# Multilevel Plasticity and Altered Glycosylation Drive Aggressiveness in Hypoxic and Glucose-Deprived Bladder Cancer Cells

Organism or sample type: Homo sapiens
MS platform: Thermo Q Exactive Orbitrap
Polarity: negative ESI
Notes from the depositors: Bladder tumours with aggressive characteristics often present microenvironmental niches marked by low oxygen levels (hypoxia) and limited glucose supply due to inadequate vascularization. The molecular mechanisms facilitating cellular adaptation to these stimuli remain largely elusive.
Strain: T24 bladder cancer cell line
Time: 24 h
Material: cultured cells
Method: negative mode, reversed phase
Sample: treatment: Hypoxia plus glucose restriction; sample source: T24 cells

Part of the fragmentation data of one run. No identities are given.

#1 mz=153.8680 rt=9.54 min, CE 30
strong (>30%): 85.0032 127.0255 153.8680
medium (5-30%): 87.9992 103.9946
weak (<5%): 96.9696 105.0387

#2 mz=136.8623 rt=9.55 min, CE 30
strong (>30%): 136.8622
medium (5-30%): 66.0087 93.0198 93.0334 99.9252 108.0210 109.0510 120.0066 135.1708
weak (<5%): 56.0360

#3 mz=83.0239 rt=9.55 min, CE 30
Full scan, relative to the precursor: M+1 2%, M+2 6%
strong (>30%): 83.0240
weak (<5%): 54.0115 66.9580 80.0563

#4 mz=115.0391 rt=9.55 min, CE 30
strong (>30%): 71.0124 71.0489 99.9248
medium (5-30%): 59.0124 60.9682 68.9946 97.9302 115.0396

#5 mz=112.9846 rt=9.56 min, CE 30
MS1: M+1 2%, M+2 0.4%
strong (>30%): 68.9945
weak (<5%): 112.9847

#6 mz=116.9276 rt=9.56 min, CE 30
strong (>30%): 116.9277
medium (5-30%): 66.0086 99.9249
weak (<5%): 59.0125 63.9063 73.0282 90.0087 100.9252

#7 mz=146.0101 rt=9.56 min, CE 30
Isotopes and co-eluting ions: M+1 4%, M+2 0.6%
strong (>30%): 61.9871
weak (<5%): 146.0107

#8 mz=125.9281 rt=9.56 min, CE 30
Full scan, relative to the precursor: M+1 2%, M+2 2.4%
strong (>30%): 125.9282
medium (5-30%): 103.0074
weak (<5%): 102.9999

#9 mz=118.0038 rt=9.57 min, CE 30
strong (>30%): 66.0086
medium (5-30%): 100.9248 118.0039
weak (<5%): 56.9784 95.0228

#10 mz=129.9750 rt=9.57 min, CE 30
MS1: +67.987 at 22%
strong (>30%): 61.9871

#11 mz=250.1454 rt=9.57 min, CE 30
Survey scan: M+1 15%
strong (>30%): 250.1460
medium (5-30%): 68.0360 68.9946 112.9846 165.0248 165.0845

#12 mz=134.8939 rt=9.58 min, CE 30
strong (>30%): 134.8939
weak (<5%): 99.9248

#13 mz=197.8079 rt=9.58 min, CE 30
strong (>30%): 160.8416 162.8387 197.8080
medium (5-30%): 61.9871
weak (<5%): 103.9753 136.8611 165.1304

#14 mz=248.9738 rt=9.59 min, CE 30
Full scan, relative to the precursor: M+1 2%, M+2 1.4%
strong (>30%): 165.0816 165.1375 248.9748
medium (5-30%): 99.9089 110.1173 163.0157 170.9087

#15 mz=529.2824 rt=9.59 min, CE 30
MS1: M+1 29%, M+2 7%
strong (>30%): 77.9161 165.0562 165.0762 237.0798 432.0287 523.7311

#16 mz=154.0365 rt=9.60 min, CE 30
strong (>30%): 85.0031 127.0253
medium (5-30%): 87.9989 103.9940 154.0369

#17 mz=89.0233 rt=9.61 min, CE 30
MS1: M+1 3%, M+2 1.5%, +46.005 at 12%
strong (>30%): 89.0234
weak (<5%): 52.4590 55.3496 58.0939 58.6637 60.5289 86.3849

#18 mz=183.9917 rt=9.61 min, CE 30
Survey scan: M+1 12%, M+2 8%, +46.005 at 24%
strong (>30%): 68.9946 112.9848 113.9882
medium (5-30%): 69.9977 90.0089 114.9890 117.9857 131.9809 165.0771

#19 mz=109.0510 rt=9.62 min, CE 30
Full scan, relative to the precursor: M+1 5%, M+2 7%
strong (>30%): 81.9922 109.0514

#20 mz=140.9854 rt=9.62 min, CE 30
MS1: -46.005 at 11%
strong (>30%): 99.9248
medium (5-30%): 68.9946 109.9332
weak (<5%): 87.0560 116.9502

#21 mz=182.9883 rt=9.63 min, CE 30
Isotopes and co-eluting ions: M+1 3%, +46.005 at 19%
strong (>30%): 68.9946 112.9847

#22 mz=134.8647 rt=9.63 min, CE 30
strong (>30%): 134.8649
medium (5-30%): 99.9247

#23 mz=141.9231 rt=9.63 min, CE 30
strong (>30%): 99.9248
medium (5-30%): 109.9330
weak (<5%): 91.0863 100.9249 106.9561 123.8447

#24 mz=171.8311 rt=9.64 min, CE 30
strong (>30%): 134.8646 136.8624 154.9468
medium (5-30%): 53.0500 61.9875 66.0970 80.9336 137.9017 165.0822 171.8311

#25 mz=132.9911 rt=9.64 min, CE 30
strong (>30%): 68.9945
medium (5-30%): 112.9847 115.9197
weak (<5%): 115.0028

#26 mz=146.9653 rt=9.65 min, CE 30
strong (>30%): 61.9872

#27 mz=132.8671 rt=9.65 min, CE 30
strong (>30%): 68.9945 112.9846 132.8670
medium (5-30%): 115.9197
weak (<5%): 61.9872 115.0021

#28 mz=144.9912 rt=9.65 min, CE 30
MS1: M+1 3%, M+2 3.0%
strong (>30%): 80.9946 115.9198
medium (5-30%): 56.0165 80.9640 83.0490 93.0437 99.0808 115.1133

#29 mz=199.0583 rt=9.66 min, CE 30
strong (>30%): 61.9871 162.8389 164.8356
weak (<5%): 53.2290 57.7172 92.6265 96.4355 151.4582 152.7129

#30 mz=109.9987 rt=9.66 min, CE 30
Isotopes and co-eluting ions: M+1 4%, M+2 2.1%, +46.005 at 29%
strong (>30%): 109.9986
medium (5-30%): 57.0673 63.0224 74.2578 77.8219 88.2804 92.6270 101.7329
